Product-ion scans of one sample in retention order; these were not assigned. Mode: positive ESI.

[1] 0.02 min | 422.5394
big peaks [over 30%]:
131.0014 149.0123 167.0230
mid-size peaks [10 to 30%]:
98.9760 112.9928 185.0334 331.9607 393.9708 413.9803 415.9701

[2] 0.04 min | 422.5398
big peaks [over 30%]:
131.0022 149.0116 167.0236
mid-size peaks [10 to 30%]:
223.0512 351.9590 393.9684 415.9694
small peaks [up to 10%]:
98.9791 413.9859

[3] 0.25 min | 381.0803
big peaks [over 30%]:
203.0530
mid-size peaks [10 to 30%]:
200.0460 201.0529 202.0602 205.0692 381.0811
small peaks [up to 10%]:
156.0370 191.0399 192.0484 204.0566

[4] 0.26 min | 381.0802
big peaks [over 30%]:
203.0531
mid-size peaks [10 to 30%]:
200.0451 201.0536 205.0683 381.0797
small peaks [up to 10%]:
156.0369 192.0475 202.0619 204.0557 239.0435

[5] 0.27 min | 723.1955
big peaks [over 30%]:
381.0800
mid-size peaks [10 to 30%]:
382.0836 383.0833

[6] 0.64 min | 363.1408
big peaks [over 30%]:
203.0528 260.1029 278.1126 304.0940
mid-size peaks [10 to 30%]:
86.0361 185.0412 305.0938
small peaks [up to 10%]:
155.0245 200.0437 232.1089

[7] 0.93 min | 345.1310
big peaks [over 30%]:
132.0453 259.1218 302.1262 327.1180 345.1321
mid-size peaks [10 to 30%]:
134.0592 151.0594 194.0674 242.0960 284.1157

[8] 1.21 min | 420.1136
big peaks [over 30%]:
131.0010 149.0132 167.0232
mid-size peaks [10 to 30%]:
128.9881 177.0071 189.0078 204.0445 321.1048

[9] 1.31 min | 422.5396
big peaks [over 30%]:
131.0026 149.0134 167.0236
mid-size peaks [10 to 30%]:
112.9919 133.0670 177.0068 393.9666 413.9807

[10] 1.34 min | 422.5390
big peaks [over 30%]:
131.0015 149.0119
mid-size peaks [10 to 30%]:
98.9741 112.9896 116.9863 167.0220 177.0438 185.0333

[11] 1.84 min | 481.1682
big peaks [over 30%]:
437.1785 481.1671
mid-size peaks [10 to 30%]:
438.1856
small peaks [up to 10%]:
140.0692 163.0410 257.1235 275.1240 439.1876

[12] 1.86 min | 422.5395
big peaks [over 30%]:
131.0023 149.0117 167.0216
mid-size peaks [10 to 30%]:
98.9775 249.0715 393.9738 415.9765
small peaks [up to 10%]:
227.0787 290.0076

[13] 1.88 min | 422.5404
big peaks [over 30%]:
131.0013 149.0118 167.0245 249.0682
mid-size peaks [10 to 30%]:
119.0008 177.0088 393.9765

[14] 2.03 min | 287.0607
big peaks [over 30%]:
163.0404
mid-size peaks [10 to 30%]:
131.0039 135.0450 145.0294 149.0129 164.0441 167.0229
small peaks [up to 10%]:
207.0232 237.0322 267.0380

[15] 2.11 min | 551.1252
big peaks [over 30%]:
163.0397
mid-size peaks [10 to 30%]:
164.0428 411.0589 429.0707
small peaks [up to 10%]:
135.0441 145.0299 249.0249 273.0304 374.0765 393.0497

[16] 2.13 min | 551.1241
big peaks [over 30%]:
163.0396
mid-size peaks [10 to 30%]:
164.0439 411.0605
small peaks [up to 10%]:
135.0445 145.0294 255.0201 273.0286 374.0792 393.0506 429.0711

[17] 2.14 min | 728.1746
big peaks [over 30%]:
163.0397 377.0849
mid-size peaks [10 to 30%]:
374.0771 378.0895
small peaks [up to 10%]:
164.0435 355.1034 375.1262 411.0591 429.0711 585.1127

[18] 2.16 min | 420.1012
big peaks [over 30%]:
163.0400
mid-size peaks [10 to 30%]:
135.0458 164.0419
small peaks [up to 10%]:
145.0285 149.0142 231.0164 249.0302 255.0183 273.0286 411.0613

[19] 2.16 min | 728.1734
big peaks [over 30%]:
163.0399 377.0853
mid-size peaks [10 to 30%]:
374.0768 378.0894
small peaks [up to 10%]:
164.0437 355.1034 375.1256 429.0706 585.1138 622.0261

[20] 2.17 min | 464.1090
big peaks [over 30%]:
163.0399
mid-size peaks [10 to 30%]:
164.0427 245.0497 305.0644 411.0578 429.0701
small peaks [up to 10%]:
135.0455 232.0350 235.0594 273.0250

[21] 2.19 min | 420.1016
big peaks [over 30%]:
163.0404
mid-size peaks [10 to 30%]:
145.0291
small peaks [up to 10%]:
131.0030 135.0457 149.0133 162.0379 164.0435 167.0232 273.0292 411.0593

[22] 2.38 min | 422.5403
big peaks [over 30%]:
131.0016 149.0136 167.0238
mid-size peaks [10 to 30%]:
98.9762 112.9899 119.0014 413.9844

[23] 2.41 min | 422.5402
big peaks [over 30%]:
131.0018 149.0134 167.0229
mid-size peaks [10 to 30%]:
98.9806 116.9871 119.0863 132.0054 393.9809

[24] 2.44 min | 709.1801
big peaks [over 30%]:
295.0610 547.1281 709.1813
mid-size peaks [10 to 30%]:
296.0639 313.0706 548.1324
small peaks [up to 10%]:
269.0824 314.0769 547.0589 549.1359

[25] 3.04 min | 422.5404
big peaks [over 30%]:
131.0027 149.0138 167.0245
mid-size peaks [10 to 30%]:
98.9775 112.9906 116.9885 202.1056 223.0470 284.6846 393.9682

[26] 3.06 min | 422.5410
big peaks [over 30%]:
131.0018 149.0130 167.0216 202.1094 337.0715
mid-size peaks [10 to 30%]:
95.0874 123.1178 284.6845 309.0741 384.7332

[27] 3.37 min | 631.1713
big peaks [over 30%]:
124.0872 253.0739 270.0768 334.0385
mid-size peaks [10 to 30%]:
252.0671 271.0823 292.0284 335.0438 439.1091 631.1724

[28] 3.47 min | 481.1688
big peaks [over 30%]:
481.1685
mid-size peaks [10 to 30%]:
317.0829
small peaks [up to 10%]:
172.0343 215.0524 229.0725 259.0538 349.1248 350.1294

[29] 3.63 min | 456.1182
big peaks [over 30%]:
331.0485 349.0602
mid-size peaks [10 to 30%]:
107.0500 313.0382 332.0527 350.0653
small peaks [up to 10%]:
85.0300 238.0526 247.0528 275.0920

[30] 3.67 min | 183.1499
big peaks [over 30%]:
72.0821
mid-size peaks [10 to 30%]:
84.0149 93.0212 112.0282 131.0021
small peaks [up to 10%]:
73.0848 98.9774 121.0341 149.0129 167.0193

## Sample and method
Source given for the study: food metagenome
MS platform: maXis
Study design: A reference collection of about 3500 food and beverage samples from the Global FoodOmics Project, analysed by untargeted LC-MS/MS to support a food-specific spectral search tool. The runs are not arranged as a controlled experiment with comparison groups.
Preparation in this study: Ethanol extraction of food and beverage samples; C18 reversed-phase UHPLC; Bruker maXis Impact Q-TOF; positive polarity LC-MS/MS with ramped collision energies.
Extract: ethanol
Material: food and beverage
Method: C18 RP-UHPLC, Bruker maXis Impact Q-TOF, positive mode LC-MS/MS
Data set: Global Foodomics dataset 3500
Repository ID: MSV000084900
